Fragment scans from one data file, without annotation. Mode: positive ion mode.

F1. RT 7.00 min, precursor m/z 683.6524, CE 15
70.9925=42
106.9912=35
151.8999=41
175.1896=42
178.2271=124
361.2001=43
534.3836=43
588.0281=43
655.0455=26
683.6517=999

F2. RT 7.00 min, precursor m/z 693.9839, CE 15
180.1093=30
187.0716=93
244.0932=528
287.1353=117
315.1305=999
316.1332=123
399.6911=183
589.2753=92
589.9431=32
619.9988=30
693.9874=43

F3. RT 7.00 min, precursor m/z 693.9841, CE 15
187.0715=77
244.0932=436
245.0960=38
270.1091=31
287.1361=101
315.1306=999
316.1337=67
399.6909=137
400.1931=32
589.2777=69
589.6116=71
693.9826=50

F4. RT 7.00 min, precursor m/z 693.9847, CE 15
187.0717=97
228.0980=52
244.0932=430
270.1089=42
287.1356=127
315.1306=999
316.1332=91
399.6912=206
400.1941=31
589.2739=88
589.6111=59
693.9833=50

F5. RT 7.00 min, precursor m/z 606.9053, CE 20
120.0655=146
194.1968=35
201.1236=999
202.1267=84
229.1181=237
240.1348=40
243.8794=36
306.9855=158
312.1069=39
344.2215=37
375.2792=39
382.0132=37
413.1685=37
442.9332=33
564.8148=42
595.0808=40
600.9013=157
601.2364=72
601.5684=71
606.9037=125

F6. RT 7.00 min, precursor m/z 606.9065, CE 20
102.0035=36
120.0660=191
151.8751=34
170.8363=39
186.0953=38
201.1238=999
229.1187=230
240.1338=51
265.3257=38
282.8654=32
287.7556=33
306.9899=39
381.1331=43
422.1434=39
600.9024=160
601.2382=191
601.5745=68
606.9052=298

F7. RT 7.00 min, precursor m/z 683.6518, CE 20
56.9303=29
104.8934=50
152.1501=45
172.0715=188
287.0985=111
355.7390=41
356.8252=46
402.1252=140
577.5408=52
603.3051=115
677.9735=91
678.3094=100
678.6452=108
683.6514=999

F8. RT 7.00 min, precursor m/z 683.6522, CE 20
73.9484=27
83.9507=48
95.9659=31
96.9096=28
103.9463=36
104.9738=52
138.1173=52
143.1032=30
172.0714=174
178.2268=57
228.2343=47
260.8472=55
287.0981=77
306.9850=60
318.9946=52
333.2971=30
361.0450=51
402.1250=85
414.9599=53
427.3057=52
445.1684=46
462.8484=55
478.8253=44
536.2946=52
538.7103=37
657.4736=52
678.3071=61
683.6499=999

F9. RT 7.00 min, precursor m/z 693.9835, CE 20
159.0764=105
171.0777=45
187.0714=123
227.0609=43
228.0982=85
242.1131=77
244.0932=999
245.0966=46
277.1174=45
287.1349=191
315.1304=853
316.1335=104
381.0799=41
399.6906=322
400.1910=45
426.1213=36
556.2317=48
589.2753=90
589.6111=100
654.3297=46
655.2632=43

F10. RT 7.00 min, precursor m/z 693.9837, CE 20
159.0767=75
187.0716=149
199.0716=42
228.0982=58
242.1139=64
244.0932=999
245.0963=64
270.1084=46
287.1358=119
315.1304=787
316.1346=88
357.1413=35
399.6916=230
400.1920=85
484.7277=34
589.2729=136
589.6097=65
589.9451=34

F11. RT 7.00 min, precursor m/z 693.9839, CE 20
153.8983=37
159.0768=58
187.0719=161
198.1630=36
228.0981=82
242.1141=61
244.0933=999
245.0962=59
270.1089=50
287.1357=153
313.0211=34
315.1305=809
316.1328=65
357.1411=39
388.2347=36
399.6913=164
400.1932=54
484.7274=43
499.3593=34
523.5912=38
556.2373=46
585.4186=38
589.2768=109
589.6127=53
618.6188=36
673.7705=37

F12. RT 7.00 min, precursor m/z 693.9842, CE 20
159.0768=91
178.2287=62
187.0718=151
199.0726=31
228.0982=70
242.1145=60
244.0933=999
245.0967=59
270.1094=42
287.1353=115
297.1206=38
315.1305=804
315.1519=38
316.1339=61
399.6917=255
400.1929=51
589.2752=72
589.6088=44

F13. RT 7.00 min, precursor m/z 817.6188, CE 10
136.0338=25
142.8293=47
178.2268=115
201.8717=50
228.0366=26
262.3078=31
269.0130=44
272.0571=45
289.7911=52
472.2239=45
477.2776=53
490.3351=56
747.2304=51
817.6179=999

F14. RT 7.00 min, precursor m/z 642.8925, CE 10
53.0160=53
64.9939=46
79.0273=34
81.9287=29
82.9474=28
98.0287=48
119.9729=48
139.9256=50
142.0175=30
171.1075=47
589.4294=47
640.4133=44
642.8928=999

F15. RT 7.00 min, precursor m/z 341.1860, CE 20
318.9797=6
341.1860=999

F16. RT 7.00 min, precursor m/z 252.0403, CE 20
109.0286=24
124.0394=32
138.0551=21
161.9724=37
163.9880=213
179.9829=72
181.9987=319
200.9187=29
205.9986=135
208.0143=658
210.9031=20
223.9042=28
228.9132=119
228.9243=49
229.0010=31
229.0384=46
234.1127=27
250.0248=104
252.0406=999

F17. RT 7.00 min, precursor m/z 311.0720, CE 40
72.0443=38
84.0808=40
84.9596=38
186.9689=34
207.0441=56
223.1109=45
244.0560=47
253.0658=999
265.0391=35
265.1578=38
311.0711=84

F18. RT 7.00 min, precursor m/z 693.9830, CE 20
159.0766=94
187.0715=169
228.0981=63
242.1137=66
244.0930=999
245.0966=81
270.1088=54
287.1352=143
315.1301=771
316.1334=76
399.6909=225
400.1922=77
589.2755=102
589.6092=81
589.9436=31

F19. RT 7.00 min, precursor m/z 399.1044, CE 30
163.0391=999
222.0738=159
223.0588=122
223.0773=260
223.0942=77
236.9848=108
254.9958=47
334.9514=67

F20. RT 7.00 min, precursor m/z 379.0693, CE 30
85.0285=38
127.0390=999
141.0180=59
151.0387=39
178.2278=78
203.0369=66
203.0815=80
256.9950=51

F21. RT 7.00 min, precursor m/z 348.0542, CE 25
158.9793=47
176.9896=256
195.0002=472
213.0107=68
244.0318=999
262.0424=872
280.0298=39
280.0530=63
288.0216=212
306.0323=224

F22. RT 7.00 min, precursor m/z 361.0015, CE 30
61.0395=37
84.0806=38
93.0698=43
114.0662=51
121.0646=38
167.0702=45
185.0805=46
213.0485=87
214.0515=57
221.0122=189
237.0070=49
239.0228=999
246.0933=50
255.0179=46
257.0334=426
257.9933=133
300.9688=77
316.0979=33
318.9796=378
336.9900=92

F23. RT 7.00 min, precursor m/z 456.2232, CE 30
58.0649=999

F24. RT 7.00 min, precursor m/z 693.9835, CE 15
159.0766=38
187.0716=90
244.0931=492
245.0963=34
270.1085=36
287.1352=119
315.1302=999
316.1336=115
399.6908=151
400.1921=52
589.2750=83
589.6091=63

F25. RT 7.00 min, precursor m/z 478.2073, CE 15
302.1748=12
478.2067=999

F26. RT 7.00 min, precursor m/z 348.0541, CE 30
142.0177=66
158.9790=89
160.0283=76
164.0707=33
176.9895=528
195.0001=999
213.0105=154
244.0317=812
251.1005=37
262.0423=656
280.0529=54
288.0217=42
306.0321=35

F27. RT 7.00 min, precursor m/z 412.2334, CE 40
58.0653=999

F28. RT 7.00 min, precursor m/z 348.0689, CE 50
56.9644=59
85.0280=38
104.0491=59
129.0542=39
132.0441=999
133.0474=57
172.0366=251
189.0431=45

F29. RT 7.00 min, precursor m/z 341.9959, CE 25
156.0769=48
164.0708=78
165.0740=43
166.0862=67
221.0123=135
237.0071=48
239.0229=999
255.0176=30
257.0334=453
300.9693=88
318.9797=625
336.9905=134

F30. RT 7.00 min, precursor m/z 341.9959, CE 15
164.0708=34
166.0863=42
239.0229=100
257.0336=48
300.9691=133
318.9797=999
336.9903=245

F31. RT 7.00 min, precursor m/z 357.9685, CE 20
164.0708=77
182.0814=191
236.9847=567
252.9801=63
254.9954=433
270.9901=52
273.0059=60
316.9418=219
334.9523=999
352.9631=136

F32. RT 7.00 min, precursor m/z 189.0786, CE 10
121.9729=6
147.0253=9
158.0603=7
160.0760=5
163.0281=13
165.9628=8
165.9819=13
174.0553=13
189.0788=999

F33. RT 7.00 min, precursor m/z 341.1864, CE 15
341.1864=999

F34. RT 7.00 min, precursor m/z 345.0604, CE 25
115.0381=31
132.0436=999
133.0469=112
150.0541=79
169.0277=38
178.0330=125
187.0384=90
206.0119=106
215.9964=48
224.0226=183
234.0070=55
248.0227=34
257.0442=133
260.0227=70
276.0177=138
278.0333=35
294.0283=59
302.0333=68
304.0129=34
320.0440=93
322.0233=53

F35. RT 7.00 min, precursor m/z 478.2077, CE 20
302.1752=34
478.2075=999

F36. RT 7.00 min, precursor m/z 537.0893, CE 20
203.1027=29
244.0317=220
262.0422=216
288.0215=660
306.0321=942
334.1975=62
417.0641=723
449.0725=121
451.0523=123
537.0890=999

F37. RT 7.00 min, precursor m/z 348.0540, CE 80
56.9649=999
142.0175=40
160.0281=47
161.0119=30
176.9895=54

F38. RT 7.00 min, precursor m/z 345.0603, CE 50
56.9640=46
84.9589=35
85.0277=65
95.0848=44
104.0487=42
126.9696=39
132.0438=999
133.0471=117
144.9802=122
162.9909=77
178.0170=52
180.0326=55
188.0014=35
198.0432=30
206.0120=215
215.9964=40
224.0226=325
234.0069=41
242.0332=34

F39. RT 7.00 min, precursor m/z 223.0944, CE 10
149.0236=12
176.9922=32
177.0547=8
177.9902=15
181.0868=6
199.9970=16
200.9730=12
205.0866=16
205.0973=6
205.1225=7
206.1378=7
223.0947=999

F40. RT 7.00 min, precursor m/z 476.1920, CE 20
178.2245=6
300.0755=13
300.1597=80
318.0862=21
361.1987=13
386.0764=7
476.1917=999

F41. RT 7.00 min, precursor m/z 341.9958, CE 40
164.0708=32
166.0863=63
166.1227=31
203.0018=52
211.0278=38
221.0122=373
239.0228=999
257.0334=303

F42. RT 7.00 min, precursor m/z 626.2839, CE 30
70.0646=999
86.0596=235
116.0701=508
155.0811=31
157.0966=126
171.0758=231
173.0915=104
185.0914=113
268.1286=135
286.1394=725
287.1427=73
383.1922=844
384.1956=125
399.6719=63
435.1906=91
448.1984=248
448.6998=72
455.2069=35
483.7172=133
484.2179=47
553.2617=79

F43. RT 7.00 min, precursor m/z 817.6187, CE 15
127.0861=9
817.6181=999

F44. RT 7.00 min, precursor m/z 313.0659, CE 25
57.0693=8
60.0803=8
62.0597=30
85.0279=10
89.0592=6
91.0537=8
132.0440=17
137.0593=11
137.1069=8
161.1068=11
179.1176=11
180.0875=6
191.1175=9
253.0384=5
269.0309=5
271.0492=9
271.1651=8
272.0018=6
295.1652=21
313.0660=999

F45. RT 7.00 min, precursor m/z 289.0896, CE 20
231.0842=35
289.0897=999

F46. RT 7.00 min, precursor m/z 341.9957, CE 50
85.0286=40
110.0712=49
164.0707=47
166.0862=54
179.0019=70
193.0171=35
195.0327=33
197.0125=92
203.0017=121
211.0276=55
221.0122=566
239.0228=999
257.0334=185

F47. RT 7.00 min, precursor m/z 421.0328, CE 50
70.0648=135
90.9472=96
128.9630=158
132.0441=709
132.9578=122
144.9580=287
159.9841=97
168.9578=91
177.9947=727
189.9947=178
193.9896=722
203.9741=239
204.9819=398
205.9900=415
217.9896=206
221.9846=530
222.9922=129
224.0003=208
233.9845=509
239.9949=110
245.9846=706
251.9951=103
257.9846=588
258.9907=102
263.9952=999
264.9981=90
272.0004=117
275.9952=440

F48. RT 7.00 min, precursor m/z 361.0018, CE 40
84.0807=36
93.0700=41
197.9723=35
203.0014=43
221.0122=254
237.0072=37
239.0229=999
239.9828=51
257.0335=359
257.9934=73
318.9796=35

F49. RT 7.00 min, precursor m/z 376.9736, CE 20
61.0399=135
183.0654=252
199.0213=48
200.0709=109
201.0163=111
201.0756=421
201.1123=46
236.0007=114
236.9845=31
254.0115=44
279.0064=999
295.0011=55
297.0171=670
313.0117=57
315.0278=360
331.0777=31
334.9523=57

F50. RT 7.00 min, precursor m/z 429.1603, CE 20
175.0865=51
253.1059=46
263.9980=93
271.1657=35
279.1343=128
297.1447=999
340.1504=468
359.0285=111

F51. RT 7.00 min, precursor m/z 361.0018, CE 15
167.0701=45
185.0210=164
185.0809=77
196.0969=115
239.0225=46
257.9932=55
281.0095=103
281.0443=103
299.0558=40
300.9687=123
318.9796=999
336.9902=225
337.9493=58
361.0015=650

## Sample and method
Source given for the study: Homo sapiens
Data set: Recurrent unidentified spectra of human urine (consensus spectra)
